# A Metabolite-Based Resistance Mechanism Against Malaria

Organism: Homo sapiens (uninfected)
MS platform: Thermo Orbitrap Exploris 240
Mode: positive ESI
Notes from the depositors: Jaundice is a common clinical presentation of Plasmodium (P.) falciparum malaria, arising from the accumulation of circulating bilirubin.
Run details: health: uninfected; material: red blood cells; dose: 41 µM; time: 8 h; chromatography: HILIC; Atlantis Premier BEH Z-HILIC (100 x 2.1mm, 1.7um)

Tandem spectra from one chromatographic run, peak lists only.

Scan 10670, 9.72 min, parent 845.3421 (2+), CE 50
#MZ | Relative
239.1062 | 100
261.0880 | 63
567.8009 | 10

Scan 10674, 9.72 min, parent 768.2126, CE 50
#MZ | Relative
292.0258 | 100
262.0076 | 84
530.1239 | 72
157.1330 | 46
293.0266 | 43
448.1424 | 25
251.9875 | 22
418.1155 | 20
719.3508 | 20
157.9211 | 19

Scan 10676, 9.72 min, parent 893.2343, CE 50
#MZ | Relative
304.8881 | 100
109.9247 | 90
274.8805 | 83

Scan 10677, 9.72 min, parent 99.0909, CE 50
#MZ | Relative
99.0916 | 100
48.6696 | 60

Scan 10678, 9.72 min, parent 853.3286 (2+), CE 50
#MZ | Relative
239.1061 | 100
277.0606 | 53
515.1523 | 11
279.0538 | 10
278.0608 | 10
498.1548 | 8
212.4585 | 8
631.3475 | 8
1658.5674 | 8
575.6292 | 7
1377.3385 | 7

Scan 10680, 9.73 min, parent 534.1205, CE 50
#MZ | Relative
298.0222 | 100
297.0216 | 57
296.0237 | 33
433.9987 | 6
295.0249 | 5
339.0506 | 5
319.9850 | 5

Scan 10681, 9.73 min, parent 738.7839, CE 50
#MZ | Relative
261.0877 | 100
262.0906 | 38
263.0845 | 15
157.1331 | 5

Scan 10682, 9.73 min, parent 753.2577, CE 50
#MZ | Relative
277.0624 | 100
279.0603 | 82
280.0648 | 67
278.0630 | 54
96.9905 | 43
457.9731 | 41
182.9492 | 37
142.1708 | 35
648.7520 | 33
460.9810 | 33
145.9192 | 32

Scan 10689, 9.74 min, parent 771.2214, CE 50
#MZ | Relative
295.0255 | 100
533.1236 | 25
293.0081 | 5
336.0507 | 5
264.9789 | 4

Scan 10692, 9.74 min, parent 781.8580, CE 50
#MZ | Relative
261.0863 | 100
636.9720 | 67
346.9170 | 63
477.3116 | 60

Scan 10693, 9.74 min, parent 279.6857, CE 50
#MZ | Relative
206.1524 | 100
58.0651 | 76
84.0805 | 65
120.0802 | 44
215.8974 | 43
220.8483 | 42
70.0648 | 41
153.0991 | 41
63.0124 | 37
69.0792 | 35

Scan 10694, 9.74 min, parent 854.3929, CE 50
#MZ | Relative
239.1059 | 100
277.0605 | 52
240.1093 | 23
131.1179 | 14
498.1493 | 12
616.1794 | 11
708.5713 | 10

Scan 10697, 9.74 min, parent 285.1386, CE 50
#MZ | Relative
241.1023 | 100
240.1079 | 94
131.1182 | 26
239.1072 | 25
66.9903 | 16

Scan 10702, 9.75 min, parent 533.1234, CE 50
#MZ | Relative
295.0254 | 100
336.0527 | 5
293.0099 | 5
533.1246 | 5

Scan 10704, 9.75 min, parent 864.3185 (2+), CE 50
#MZ | Relative
261.0881 | 100
277.0615 | 48
278.0637 | 12
262.0904 | 8
1705.5736 | 8
499.1859 | 7
438.6922 | 6
249.8112 | 6
171.1919 | 6

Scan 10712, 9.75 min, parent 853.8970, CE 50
#MZ | Relative
239.1059 | 100
277.0596 | 58
131.1178 | 15

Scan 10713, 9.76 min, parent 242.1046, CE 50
#MZ | Relative
76.9463 | 100
70.0653 | 99
147.9488 | 99
53.9447 | 88

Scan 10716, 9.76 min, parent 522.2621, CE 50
#MZ | Relative
283.0701 | 100
284.0706 | 62
130.9142 | 40
208.9768 | 36

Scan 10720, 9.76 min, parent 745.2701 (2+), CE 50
#MZ | Relative
261.0875 | 100
277.0628 | 57
458.6003 | 26

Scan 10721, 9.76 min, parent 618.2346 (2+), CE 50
#MZ | Relative
261.0883 | 100
268.3086 | 30
194.4008 | 28
189.6330 | 27
524.6187 | 27
221.0057 | 26
299.2861 | 25
130.3741 | 25

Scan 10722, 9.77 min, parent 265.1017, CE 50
#MZ | Relative
247.0918 | 100
114.0720 | 9

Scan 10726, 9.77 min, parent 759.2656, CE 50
#MZ | Relative
283.0696 | 100
261.0879 | 7

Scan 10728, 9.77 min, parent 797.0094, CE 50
#MZ | Relative
299.0450 | 100
271.3483 | 28
352.2000 | 27
181.7256 | 25
109.4684 | 25

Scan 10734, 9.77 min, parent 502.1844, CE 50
#MZ | Relative
264.0873 | 100
261.0880 | 97
262.0904 | 87
263.0859 | 80
246.0941 | 47
70.9991 | 34
239.1052 | 33
177.0947 | 31
476.8882 | 30
440.2077 | 28

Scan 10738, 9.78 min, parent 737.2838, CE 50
#MZ | Relative
261.0878 | 100

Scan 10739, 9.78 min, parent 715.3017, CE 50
#MZ | Relative
239.1060 | 100
131.1176 | 8
88.0758 | 5

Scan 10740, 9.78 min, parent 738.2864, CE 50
#MZ | Relative
261.0879 | 100
262.0908 | 43
157.1336 | 4

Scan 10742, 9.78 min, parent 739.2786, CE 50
#MZ | Relative
261.0879 | 100
263.0854 | 37
262.0912 | 19
261.1234 | 4

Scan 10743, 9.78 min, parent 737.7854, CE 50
#MZ | Relative
261.0878 | 100
262.0911 | 6
157.1331 | 4

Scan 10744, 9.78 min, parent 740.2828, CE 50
#MZ | Relative
261.0888 | 100
262.0906 | 71
263.0848 | 47
723.9423 | 21
118.0156 | 20
268.1317 | 19
